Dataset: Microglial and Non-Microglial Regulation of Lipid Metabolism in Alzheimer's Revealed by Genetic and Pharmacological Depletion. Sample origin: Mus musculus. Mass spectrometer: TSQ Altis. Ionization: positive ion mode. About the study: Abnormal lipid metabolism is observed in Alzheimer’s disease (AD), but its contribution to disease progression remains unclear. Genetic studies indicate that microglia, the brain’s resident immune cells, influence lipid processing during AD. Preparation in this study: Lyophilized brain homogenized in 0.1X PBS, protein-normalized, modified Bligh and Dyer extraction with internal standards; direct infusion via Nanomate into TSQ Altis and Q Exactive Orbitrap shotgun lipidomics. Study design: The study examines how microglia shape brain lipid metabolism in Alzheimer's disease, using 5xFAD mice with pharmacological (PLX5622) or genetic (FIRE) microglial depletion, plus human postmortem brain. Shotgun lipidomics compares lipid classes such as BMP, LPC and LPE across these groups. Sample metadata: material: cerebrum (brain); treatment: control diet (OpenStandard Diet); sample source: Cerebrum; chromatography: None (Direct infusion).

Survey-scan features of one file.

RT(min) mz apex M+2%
0.07 512.1 1.8e5 -
0.10 585.1 2.7e5 -
0.10 948.6 2.4e5 -
0.12 560.7 2.6e5 -
0.12 964.7 2.3e5 -
0.13 878.9 2.7e5 -
0.13 625.0 2.4e5 -
0.13 975.8 2.2e5 -
0.13 957.3 2.1e5 -
0.15 531.8 2.7e5 -
0.15 611.5 2.6e5 -
0.15 591.8 2.1e5 -
0.18 595.8 2.4e5 -
0.18 718.2 2.4e5 -
0.18 521.7 1.8e5 -
0.20 878.0 2.6e5 -
0.20 706.0 2.3e5 -
0.20 985.2 2.1e5 -
0.20 626.7 2.0e5 -
0.22 877.0 2.7e5 -
0.22 869.0 2.6e5 -
0.22 641.1 2.6e5 -
0.22 677.9 2.5e5 -
0.22 966.7 2.5e5 -
0.22 644.0 1.9e5 -
0.22 522.3 1.9e5 -
0.22 542.0 1.9e5 -
0.23 981.3 2.6e5 -
0.23 990.5 2.5e5 -
0.23 567.6 1.7e5 -
0.25 619.5 2.7e5 -
0.25 904.3 2.4e5 -
0.25 546.7 1.4e5 -
0.27 908.8 2.7e5 -
0.27 917.4 2.7e5 -
0.27 858.2 2.7e5 -
0.27 938.3 2.7e5 -
0.28 667.1 2.7e5 -
0.28 947.7 2.7e5 -
0.28 997.3 2.4e5 -
0.30 998.7 2.7e5 -
0.30 950.9 2.6e5 -
0.30 513.4 2.1e5 -
0.32 937.2 2.6e5 -
0.32 910.8 2.6e5 -
0.32 947.1 2.4e5 -
0.32 606.8 1.9e5 -
0.33 919.2 2.6e5 -
0.33 929.2 2.6e5 -
0.33 956.9 2.5e5 -
0.33 636.7 2.0e5 -
0.33 686.0 2.0e5 -
0.33 638.7 2.0e5 -
0.33 650.2 2.0e5 -
0.35 571.6 2.5e5 -
0.35 594.7 2.3e5 -
0.35 602.6 2.3e5 -
0.37 941.0 2.7e5 -
0.37 993.6 2.7e5 -
0.37 714.0 2.6e5 -
0.37 963.9 2.5e5 -
0.38 577.0 2.6e5 -
0.38 511.2 2.4e5 -
0.40 873.2 2.7e5 -
0.40 954.0 2.7e5 -
0.40 995.5 2.4e5 -
0.40 924.0 2.3e5 -
0.40 642.5 2.0e5 -
0.42 572.1 2.7e5 -
0.42 930.5 2.5e5 -
0.42 932.7 2.5e5 -
0.42 637.2 2.4e5 -
0.42 598.7 2.4e5 -
0.42 936.1 2.3e5 -
0.42 542.5 2.0e5 -
0.42 644.4 2.0e5 -
0.42 592.1 1.7e5 -
0.42 592.6 1.3e5 -
0.43 999.1 2.6e5 -
0.43 668.3 2.4e5 -
0.43 968.2 2.3e5 -
0.43 621.7 2.2e5 -
0.43 585.2 2.1e5 -
0.45 566.6 2.7e5 -
0.45 595.1 2.7e5 -
0.45 560.4 2.5e5 -
0.45 975.3 2.4e5 -
0.45 890.3 2.3e5 -
0.45 969.1 2.3e5 -
0.45 568.1 1.8e5 -
0.47 997.5 2.7e5 -
0.47 630.0 2.0e5 -
0.47 520.3 1.8e5 -
0.48 991.7 2.7e5 -
0.48 996.4 2.5e5 -
0.48 625.9 1.8e5 -
0.48 591.8 1.7e5 -
0.48 534.0 1.6e5 -
0.50 942.3 2.3e5 -
0.50 684.8 2.3e5 -
